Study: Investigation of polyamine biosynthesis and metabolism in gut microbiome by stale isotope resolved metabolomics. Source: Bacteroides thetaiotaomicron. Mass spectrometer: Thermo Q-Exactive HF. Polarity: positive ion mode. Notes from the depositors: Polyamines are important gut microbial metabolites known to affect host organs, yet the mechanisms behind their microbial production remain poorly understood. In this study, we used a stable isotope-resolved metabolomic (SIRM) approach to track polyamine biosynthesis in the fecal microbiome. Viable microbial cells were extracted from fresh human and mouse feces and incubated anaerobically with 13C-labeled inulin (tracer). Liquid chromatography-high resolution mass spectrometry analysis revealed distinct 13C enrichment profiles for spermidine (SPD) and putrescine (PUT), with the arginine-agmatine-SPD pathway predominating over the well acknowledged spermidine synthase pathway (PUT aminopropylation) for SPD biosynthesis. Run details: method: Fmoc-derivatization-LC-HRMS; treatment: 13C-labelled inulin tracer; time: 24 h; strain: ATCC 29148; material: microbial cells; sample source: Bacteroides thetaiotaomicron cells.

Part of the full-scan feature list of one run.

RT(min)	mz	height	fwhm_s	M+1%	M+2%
16.36	671.6445	1.1e6	10	60	-
16.38	452.3158	5.8e6	13	35	6
16.38	518.3240	3.9e6	15	-	-
16.38	496.3420	3.1e6	14	-	-
16.38	474.2979	1.6e6	14	36	-
16.39	320.3029	1.0e6	14	14	-
16.46	101.0715	2.1e6	3	-	-
16.49	111.0920	2.1e6	13	-	-
16.49	101.0714	2.0e6	3	6	-
16.49	113.0712	1.1e6	8	-	-
16.50	85.0402	1.1e6	10	-	-
16.50	94.0455	7.6e5	2	-	-
16.51	114.0916	1.1e6	12	-	-
16.54	82.5377	3.6e6	2	-	-
16.56	101.0795	1.1e6	14	-	-
16.58	85.0766	5.5e6	7	-	-
16.59	98.5125	2.3e6	8	-	-
16.60	83.0610	3.5e6	5	-	-
16.60	83.5364	2.1e6	3	-	-
16.61	125.9864	6.0e6	3	-	-
16.61	81.5212	2.3e6	3	-	-
16.61	84.9602	2.0e6	3	-	-
16.61	323.2562	2.0e6	11	55	-
16.61	187.0565	9.4e5	11	12	13
16.62	95.0443	2.6e6	4	-	-
16.63	146.0299	7.7e5	15	-	-
16.64	110.0717	2.4e6	7	-	-
16.65	84.9603	6.6e6	2	-	-
16.65	87.0922	1.8e6	9	-	-
16.66	95.0443	4.5e6	3	-	-
16.66	112.0183	3.8e6	25	-	-
16.66	208.1535	1.9e6	10	-	-
16.66	173.0673	1.9e6	8	-	-
16.66	165.0510	8.7e5	11	-	-
16.67	83.5364	5.2e6	12	-	-
16.67	169.0459	4.4e6	14	-	-
16.67	91.5429	3.0e6	7	-	-
16.67	103.0508	1.2e6	13	-	-
16.67	100.0248	1.1e6	20	-	-
16.68	83.0381	3.7e6	16	-	-
16.68	94.5459	3.4e6	13	-	-
16.68	331.2450	2.9e6	10	-	-
16.68	310.7316	2.9e6	10	44	-
16.68	83.0394	2.0e6	14	-	-
16.68	102.0382	7.3e5	4	-	-
16.70	88.0237	2.3e6	10	-	-
16.70	216.9507	7.8e5	9	-	-
16.71	85.0766	4.5e6	3	-	-
16.72	139.9880	7.0e6	19	-	-
16.72	239.9666	4.6e6	9	-	-
16.72	147.5161	3.2e6	11	-	-
16.72	124.0413	3.2e6	14	-	-
16.72	164.0669	2.9e6	13	-	-
16.72	82.0228	2.8e6	7	-	-
16.72	140.0019	2.1e6	11	-	-
16.72	181.0285	1.9e6	10	-	-
16.72	228.6668	8.3e5	10	-	-
16.72	90.5219	7.9e5	4	-	-
16.73	111.5411	6.8e6	14	-	-
16.73	82.0144	4.3e6	18	-	-
16.73	280.9932	3.4e6	9	16	-
16.73	257.9771	3.3e6	10	15	-
16.73	141.0509	2.6e6	16	19	-
16.73	240.1615	2.1e6	2	32	-
16.73	219.6482	1.7e6	7	-	-
16.73	331.7466	1.2e6	10	45	-
16.73	213.0547	1.1e6	14	-	-
16.73	209.1614	1.0e6	9	-	-
16.73	180.0445	9.2e5	9	-	-
16.73	186.9811	8.8e5	19	-	-
16.73	443.2682	8.8e5	2	-	-
16.73	265.0156	8.4e5	11	26	-
16.73	124.5446	7.4e5	11	-	-
16.74	128.0194	2.3e6	15	-	-
16.74	441.2888	2.1e6	9	27	-
16.74	203.0340	1.5e6	13	-	-
16.74	250.9387	1.1e6	8	-	-
16.74	128.5522	9.7e5	7	-	-
16.75	90.5230	1.5e6	8	-	-
16.75	134.9917	1.2e6	8	-	-
16.75	102.0302	1.2e6	8	-	-
16.75	146.4996	1.1e6	4	-	-
16.75	293.1066	1.1e6	13	-	-
16.75	83.0152	8.7e5	15	-	-
16.75	362.8859	8.3e5	7	-	-
16.75	84.0119	8.1e5	17	-	-
16.75	344.8755	7.9e5	8	-	-
16.75	259.9372	7.2e5	8	-	-
16.75	98.5125	3.5e6	7	-	-
16.75	102.5330	2.8e6	8	-	-
16.75	110.0090	2.0e6	14	15	-
16.75	125.0550	1.6e6	10	-	-
16.75	94.5474	1.5e6	9	-	-
16.75	225.0547	1.4e6	13	-	-
16.75	172.0282	1.2e6	13	-	-
16.75	135.0108	1.0e6	11	-	-
16.75	106.5393	8.5e5	10	-	-
16.75	102.0380	7.6e5	5	-	-
16.75	240.9676	7.4e5	5	-	-
16.76	296.9707	5.5e6	8	8	-
